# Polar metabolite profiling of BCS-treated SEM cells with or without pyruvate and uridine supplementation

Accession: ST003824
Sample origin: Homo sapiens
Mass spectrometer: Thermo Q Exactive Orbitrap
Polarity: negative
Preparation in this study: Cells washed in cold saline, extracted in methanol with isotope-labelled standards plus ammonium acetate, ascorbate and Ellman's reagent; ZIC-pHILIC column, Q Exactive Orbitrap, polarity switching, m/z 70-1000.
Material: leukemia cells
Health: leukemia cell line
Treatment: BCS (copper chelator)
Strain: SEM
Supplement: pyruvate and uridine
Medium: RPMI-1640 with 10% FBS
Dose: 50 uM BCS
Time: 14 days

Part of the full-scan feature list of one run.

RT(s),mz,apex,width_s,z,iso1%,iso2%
366,269.212,8.3e4,22,-,-,-
366,389.053,8.3e4,6,-,-,-
368,226.996,3.8e5,18,-,-,-
368,363.031,1.4e5,54,-,-,-
368,573.031,1.2e5,24,-,-,-
368,174.013,5.0e5,22,1,22,-
368,148.033,2.6e5,34,-,-,-
368,127.004,2.2e5,27,-,-,-
368,185.155,1.8e5,33,-,-,-
368,100.012,1.8e5,21,-,-,-
368,187.098,1.3e5,7,-,-,-
368,72.993,1.2e5,16,-,-,-
368,113.991,1.1e5,19,-,-,-
368,231.012,1.0e5,4,-,-,-
368,136.101,9.2e4,12,-,-,-
368,291.008,8.0e4,10,-,-,-
368,362.809,7.8e4,9,-,-,-
368,96.009,7.4e4,10,-,-,-
368,226.013,6.0e4,6,-,-,-
369,394.912,1.1e6,4,-,-,-
369,394.923,9.7e5,4,-,-,-
369,261.980,4.9e5,6,-,-,-
369,394.896,3.7e5,4,-,-,-
369,257.953,2.3e5,4,-,-,-
369,262.988,1.5e5,6,-,-,-
369,261.204,6.4e4,4,-,-,-
369,157.123,1.3e6,144,-,-,-
369,143.108,1.1e6,69,-,-,-
369,248.973,5.6e5,143,-,-,-
369,365.035,4.2e5,17,-,-,-
369,401.057,3.4e5,23,-,-,-
369,106.996,3.0e5,9,-,-,-
369,112.012,2.0e5,24,-,-,-
369,114.020,1.7e5,33,-,-,-
369,118.014,1.6e5,19,-,-,-
369,185.118,1.3e5,72,-,-,-
369,177.092,1.2e5,7,-,-,-
369,509.033,1.0e5,15,-,-,-
369,167.988,8.5e4,6,-,-,-
369,349.014,8.4e4,11,-,-,-
